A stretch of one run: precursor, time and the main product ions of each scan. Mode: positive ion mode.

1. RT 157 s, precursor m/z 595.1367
Mass,I %
59.0614,25.5
73.0477,15.0
91.0579,100.0
167.0558,40.4
258.0234,12.5
561.2115,13.6

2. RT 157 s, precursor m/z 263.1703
Mass,I %
95.0036,7.7
101.0093,7.5
104.9923,8.9
119.0193,100.0
137.0295,65.8
150.9973,7.4
161.0407,14.3
161.0659,82.6
174.9470,8.2
179.0765,78.6

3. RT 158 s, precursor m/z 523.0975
Mass,I %
91.0580,100.0
167.0552,20.5
185.0545,15.9
359.0278,33.9
388.9322,21.9

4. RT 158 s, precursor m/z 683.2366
Mass,I %
59.0612,100.0
70.8049,23.3
73.2732,20.5
88.1116,23.7
119.8154,23.4
170.3583,25.6
619.9685,33.0

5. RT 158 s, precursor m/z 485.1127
Mass,I %
63.2180,86.0
70.1246,77.1
114.8864,95.9
119.3511,100.0
123.7324,93.1

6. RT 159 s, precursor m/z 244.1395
Mass,I %
101.0092,10.3
119.0193,100.0
137.0296,71.5
142.0350,60.6
160.0456,35.2
161.0659,93.9
179.0764,67.4

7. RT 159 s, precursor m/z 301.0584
Mass,I %
70.0155,46.2
73.0105,50.4
270.8434,55.0
301.0596,100.0

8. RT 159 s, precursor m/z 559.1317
Mass,I %
51.9747,61.8
80.8769,77.5
108.0443,76.6
179.1444,87.7
261.7861,91.3
337.0961,97.3
368.9661,92.2
559.1314,100.0

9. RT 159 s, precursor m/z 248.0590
Mass,I %
54.7214,30.8
57.6387,26.7
95.5276,35.7
225.0431,100.0

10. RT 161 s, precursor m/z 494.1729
Mass,I %
73.0356,82.4
220.8868,93.3
259.1916,83.3
387.2880,100.0
409.1154,86.7

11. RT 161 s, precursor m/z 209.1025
Mass,I %
107.0498,4.8
135.0805,86.2
149.0234,82.2
149.0450,10.8
167.0344,5.5
167.0555,100.0
169.0348,7.9
209.1016,7.6

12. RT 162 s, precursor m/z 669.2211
Mass,I %
59.0612,100.0
91.0579,59.1
166.8581,30.9
240.1794,39.9
259.2197,30.9
265.1967,28.1
298.0582,28.1
323.6557,30.4
397.9227,32.9
594.8713,29.3

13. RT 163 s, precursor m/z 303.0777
Mass,I %
57.9133,75.4
89.0304,78.8
164.0915,87.3
266.0502,100.0
272.3422,79.6
289.9704,86.5

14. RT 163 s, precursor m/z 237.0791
Mass,I %
53.4729,23.9
56.5461,31.8
79.1696,39.8
82.7365,32.4
100.9833,33.7
103.7695,32.0
139.3567,33.1
139.3676,28.9
171.7589,33.4
237.0793,100.0

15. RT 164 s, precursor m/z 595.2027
Mass,I %
59.0613,100.0
91.0579,55.3
167.0554,52.1
182.8523,56.7
465.5298,53.6
472.8958,54.7

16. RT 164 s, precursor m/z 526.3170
Mass,I %
50.9218,69.9
57.0544,61.0
110.0621,78.7
145.0055,77.4
209.1173,98.8
231.8310,100.0
246.0603,95.6

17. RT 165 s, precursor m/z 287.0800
Mass,I %
50.0325,70.1
89.8921,65.4
100.4411,65.9
121.7601,76.4
229.6240,82.6
246.8835,73.1
273.5180,81.1
274.6350,100.0
274.6845,78.6

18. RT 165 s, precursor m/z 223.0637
Mass,I %
55.9002,8.0
91.0577,9.3
143.9641,8.3
207.0327,9.0
223.0634,100.0

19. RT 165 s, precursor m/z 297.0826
Mass,I %
58.9353,5.9
73.0479,6.7
91.0581,26.8
157.1375,6.3
218.1297,6.4
225.0433,15.0
239.7686,8.0
256.2632,10.5
266.9987,25.0
281.0520,23.6
283.0303,100.0

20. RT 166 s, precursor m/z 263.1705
Mass,I %
60.0699,4.5
68.9915,4.8
74.0830,4.2
101.0092,6.4
119.0193,95.0
137.0295,56.2
161.0413,10.6
161.0659,100.0
179.0517,12.0
179.0762,76.8
185.0410,4.4
192.0425,5.6
203.1143,6.9

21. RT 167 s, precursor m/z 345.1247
Mass,I %
61.2370,12.7
62.4770,10.5
74.6949,12.2
85.3463,12.0
105.6748,13.2
119.2021,12.3
136.8376,13.2
145.5139,12.1
189.3779,13.6
261.0296,100.0

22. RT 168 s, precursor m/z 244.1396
Mass,I %
82.9988,4.3
101.0089,6.5
119.0193,100.0
124.0255,5.2
137.0297,64.1
142.0351,55.0
160.0458,29.7
161.0659,64.8
179.0518,5.0
179.0765,61.8

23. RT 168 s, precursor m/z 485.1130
Mass,I %
72.6166,69.7
92.1615,91.9
98.2256,81.0
98.8683,77.8
388.9423,100.0

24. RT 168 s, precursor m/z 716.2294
Mass,I %
96.0998,77.3
113.1037,82.3
127.0987,74.4
137.8877,74.1
245.1739,79.2
337.3402,83.5
355.0678,100.0
432.1538,81.0

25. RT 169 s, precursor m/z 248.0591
Mass,I %
52.9993,31.5
69.0798,39.1
70.5931,39.1
71.7771,38.1
123.6665,42.7
147.7191,48.1
153.6974,43.6
157.7504,44.8
225.0443,100.0
238.5962,42.4

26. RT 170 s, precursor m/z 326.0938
Mass,I %
91.1155,30.2
130.1700,30.1
160.9009,32.6
261.0305,100.0

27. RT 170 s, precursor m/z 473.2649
Mass,I %
59.0612,100.0
73.2258,46.4
88.3001,63.5
96.2611,52.2
108.2650,65.1
126.6476,54.7
183.4918,66.3
189.3780,65.9
203.7448,52.7

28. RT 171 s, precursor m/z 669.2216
Mass,I %
58.0044,25.6
59.0612,100.0
78.0161,28.2
98.8931,31.7
107.9290,32.0
132.0993,36.5

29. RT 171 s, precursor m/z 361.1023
Mass,I %
55.9876,50.6
60.0810,54.2
69.9616,56.2
111.0219,64.4
139.8755,68.0
208.1816,61.7
230.1346,72.3
258.9964,76.4
272.2248,72.8
277.0081,100.0
308.7897,72.2

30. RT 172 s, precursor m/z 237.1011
Mass,I %
50.0521,87.5
82.0125,88.8
90.0872,100.0
168.8509,90.8

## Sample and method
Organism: Homo sapiens
Instrument: Thermo Scientific Q Exactive Orbitrap
Treatment: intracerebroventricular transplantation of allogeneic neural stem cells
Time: 6 months after transplantation
Clinical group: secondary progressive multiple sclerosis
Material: cerebrospinal fluid
Method: lipidomics positive mode
Run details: time group: FU6
Dataset: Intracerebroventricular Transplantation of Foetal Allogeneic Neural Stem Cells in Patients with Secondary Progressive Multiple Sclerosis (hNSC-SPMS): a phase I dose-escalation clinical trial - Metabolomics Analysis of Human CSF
